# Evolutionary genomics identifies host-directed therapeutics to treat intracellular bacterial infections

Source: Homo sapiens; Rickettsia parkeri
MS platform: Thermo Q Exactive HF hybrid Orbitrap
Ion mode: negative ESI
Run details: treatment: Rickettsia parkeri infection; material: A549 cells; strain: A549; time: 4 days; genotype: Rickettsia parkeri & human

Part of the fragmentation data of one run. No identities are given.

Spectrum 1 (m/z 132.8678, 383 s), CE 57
Product m/z:
52.0368, 84.0952, 85.9848, 115.0032, 132.8679
rel_int:
19, 21, 23, 23, 999

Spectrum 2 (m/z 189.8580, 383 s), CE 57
Product m/z:
51.9023, 61.9883, 66.9506, 83.0167, 101.9516, 143.8651, 161.8756, 189.8580
rel_int:
29, 392, 36, 37, 59, 999, 539, 122

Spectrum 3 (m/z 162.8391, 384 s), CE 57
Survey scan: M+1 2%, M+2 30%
Product m/z:
92.9958, 118.9925, 142.9922, 162.8391
rel_int:
12, 11, 7, 999

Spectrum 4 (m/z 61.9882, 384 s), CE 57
Product m/z:
61.9882
rel_int:
999

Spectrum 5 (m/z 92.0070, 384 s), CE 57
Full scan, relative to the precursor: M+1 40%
Product m/z:
79.0139
rel_int:
999

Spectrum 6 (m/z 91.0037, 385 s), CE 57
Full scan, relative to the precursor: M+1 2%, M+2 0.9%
Product m/z:
51.7815, 58.3251, 82.1385, 83.2933, 88.2673
rel_int:
999, 980, 838, 990, 909

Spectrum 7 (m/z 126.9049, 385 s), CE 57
Product m/z:
91.9884, 126.9049
rel_int:
12, 999

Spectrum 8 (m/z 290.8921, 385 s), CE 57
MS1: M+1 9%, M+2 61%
Product m/z:
66.0431, 121.0295, 125.8735, 151.0891, 165.0184, 173.8080, 190.0169, 207.0068, 246.9017, 246.9262, 290.8912
rel_int:
113, 734, 241, 123, 164, 134, 128, 131, 999, 134, 815

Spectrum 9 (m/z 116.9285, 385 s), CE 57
Product m/z:
50.7923, 61.2195, 73.0293, 94.4426, 99.9258, 116.9285
rel_int:
31, 29, 148, 32, 757, 999

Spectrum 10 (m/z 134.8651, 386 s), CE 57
Product m/z:
55.4996, 134.8654
rel_int:
21, 999

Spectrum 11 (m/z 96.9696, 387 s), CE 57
Product m/z:
52.1740, 65.8623, 78.9591, 91.5603, 96.9695
rel_int:
24, 29, 999, 32, 97

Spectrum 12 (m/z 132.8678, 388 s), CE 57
Product m/z:
66.0098, 83.9879, 89.0026, 132.8678
rel_int:
33, 25, 27, 999

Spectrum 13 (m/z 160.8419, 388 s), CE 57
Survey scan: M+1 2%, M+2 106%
Product m/z:
57.0345, 99.0452, 116.9284, 160.8421
rel_int:
34, 42, 14, 999

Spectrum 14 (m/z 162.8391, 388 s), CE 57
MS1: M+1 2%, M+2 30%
Product m/z:
51.9876, 92.9955, 118.9924, 142.9927, 162.8391
rel_int:
6, 22, 24, 8, 999

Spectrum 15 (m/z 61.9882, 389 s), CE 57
Product m/z:
61.9882
rel_int:
999

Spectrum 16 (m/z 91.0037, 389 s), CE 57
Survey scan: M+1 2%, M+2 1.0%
Product m/z:
52.8734, 61.2127, 68.5792
rel_int:
952, 999, 956

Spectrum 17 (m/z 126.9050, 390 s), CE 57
Product m/z:
56.2067, 68.8096, 79.7509, 126.9049
rel_int:
11, 11, 11, 999

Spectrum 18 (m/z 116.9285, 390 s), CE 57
Product m/z:
73.0293, 99.9258, 116.9285
rel_int:
77, 814, 999

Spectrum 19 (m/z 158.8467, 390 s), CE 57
Product m/z:
68.9957, 104.9244, 132.1384, 158.8466
rel_int:
53, 50, 46, 999

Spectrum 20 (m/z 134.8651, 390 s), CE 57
Product m/z:
104.9260, 134.8653
rel_int:
18, 999

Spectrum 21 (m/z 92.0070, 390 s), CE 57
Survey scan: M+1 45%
Product m/z:
54.1733, 70.3353, 78.6952
rel_int:
999, 922, 937

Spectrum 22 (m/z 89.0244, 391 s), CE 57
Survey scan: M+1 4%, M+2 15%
Product m/z:
89.0244
rel_int:
999

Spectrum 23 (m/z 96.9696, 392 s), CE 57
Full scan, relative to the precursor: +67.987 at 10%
Product m/z:
58.5924, 71.3220, 78.9591, 81.6415, 93.3960, 96.9694
rel_int:
28, 21, 999, 25, 26, 136

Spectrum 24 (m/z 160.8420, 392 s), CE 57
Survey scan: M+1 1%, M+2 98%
Product m/z:
57.0344, 99.0449, 110.0954, 116.9287, 160.8421
rel_int:
12, 12, 9, 10, 999

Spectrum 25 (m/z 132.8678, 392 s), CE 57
Product m/z:
59.0655, 115.9212, 132.8677
rel_int:
25, 25, 999

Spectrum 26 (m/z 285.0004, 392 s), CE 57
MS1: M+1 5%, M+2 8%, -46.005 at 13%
Product m/z:
66.9989, 116.9956, 128.0875, 137.0020, 157.0074, 205.7626, 215.9174, 264.9900
rel_int:
485, 999, 288, 753, 359, 298, 286, 303

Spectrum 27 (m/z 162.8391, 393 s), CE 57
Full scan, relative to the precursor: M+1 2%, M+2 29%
Product m/z:
92.9957, 118.9924, 162.8392
rel_int:
10, 20, 999

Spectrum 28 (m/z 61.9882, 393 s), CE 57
Product m/z:
61.9883
rel_int:
999

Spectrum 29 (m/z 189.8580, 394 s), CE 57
Product m/z:
54.0259, 61.9882, 112.0406, 118.1563, 143.8650, 161.8755, 189.8580
rel_int:
30, 336, 76, 30, 999, 533, 133

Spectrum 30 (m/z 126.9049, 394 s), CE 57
Product m/z:
54.4601, 54.5947, 59.0015, 77.7481, 86.7817, 90.5480, 95.4769, 126.9049
rel_int:
12, 11, 12, 11, 16, 10, 11, 999

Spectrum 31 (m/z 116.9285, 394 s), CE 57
Product m/z:
63.0226, 73.0294, 99.9257, 116.9284
rel_int:
35, 114, 685, 999

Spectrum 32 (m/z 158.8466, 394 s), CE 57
Product m/z:
92.4678, 92.9960, 134.3125, 139.3941, 158.8468
rel_int:
85, 62, 60, 77, 999

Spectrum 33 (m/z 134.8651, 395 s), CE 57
Product m/z:
50.7236, 53.3715, 59.0747, 81.0050, 116.1937, 134.8653
rel_int:
23, 17, 21, 20, 21, 999

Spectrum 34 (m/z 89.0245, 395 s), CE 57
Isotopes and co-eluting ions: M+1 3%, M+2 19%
Product m/z:
54.6731, 89.0244
rel_int:
34, 999

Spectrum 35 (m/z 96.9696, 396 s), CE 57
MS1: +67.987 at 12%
Product m/z:
78.9591, 96.9693
rel_int:
999, 140

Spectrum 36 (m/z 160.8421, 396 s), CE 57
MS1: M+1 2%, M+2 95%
Product m/z:
104.9204, 160.8421
rel_int:
6, 999

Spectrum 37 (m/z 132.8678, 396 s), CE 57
Product m/z:
87.4527, 100.6408, 131.1867, 132.8679
rel_int:
19, 19, 25, 999

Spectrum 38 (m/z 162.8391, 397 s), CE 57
Product m/z:
162.7972, 162.8137, 162.8391, 162.8717
rel_int:
15, 7, 999, 19

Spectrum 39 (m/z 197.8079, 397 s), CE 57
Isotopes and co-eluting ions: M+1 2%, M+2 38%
Product m/z:
160.8421, 162.8391, 197.8080
rel_int:
374, 999, 775

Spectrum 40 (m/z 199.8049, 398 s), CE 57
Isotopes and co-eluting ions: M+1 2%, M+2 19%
Product m/z:
162.8391, 164.8361, 199.8050
rel_int:
857, 758, 999

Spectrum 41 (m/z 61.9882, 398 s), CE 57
Product m/z:
61.9883
rel_int:
999

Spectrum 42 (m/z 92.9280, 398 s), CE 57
Product m/z:
52.2368, 57.0706, 57.2144, 60.6344, 92.9280
rel_int:
46, 42, 43, 43, 999

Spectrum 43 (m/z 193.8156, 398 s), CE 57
Product m/z:
158.8467, 193.8154
rel_int:
999, 601

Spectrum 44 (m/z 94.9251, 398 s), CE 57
Product m/z:
61.9972, 76.9700, 94.9251
rel_int:
40, 48, 999

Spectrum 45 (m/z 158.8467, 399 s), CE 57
Product m/z:
54.9599, 114.9322, 158.8467
rel_int:
10, 11, 999

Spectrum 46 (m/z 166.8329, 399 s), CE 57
Product m/z:
78.9589, 108.9314, 157.0125, 166.8337
rel_int:
51, 21, 24, 999

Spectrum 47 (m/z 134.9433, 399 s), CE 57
Product m/z:
78.9590, 96.9695, 99.9259
rel_int:
341, 466, 999

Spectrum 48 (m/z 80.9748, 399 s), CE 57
Product m/z:
58.1271, 75.7671
rel_int:
999, 938

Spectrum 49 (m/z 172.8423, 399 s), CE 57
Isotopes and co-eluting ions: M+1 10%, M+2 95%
Product m/z:
68.9352, 81.0853, 98.9684, 128.8782, 152.9951, 154.9467, 172.8429
rel_int:
43, 50, 47, 87, 45, 252, 999

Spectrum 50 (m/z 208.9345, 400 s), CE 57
Product m/z:
66.2406, 71.0377, 95.2918, 99.7773, 109.4351, 190.2932, 201.3048
rel_int:
848, 819, 794, 897, 999, 994, 899

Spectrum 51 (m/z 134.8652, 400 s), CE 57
Product m/z:
71.0005, 78.9592, 83.8967, 96.8869, 96.9697, 99.9258, 104.9102, 134.8654
rel_int:
21, 37, 21, 25, 62, 258, 23, 999
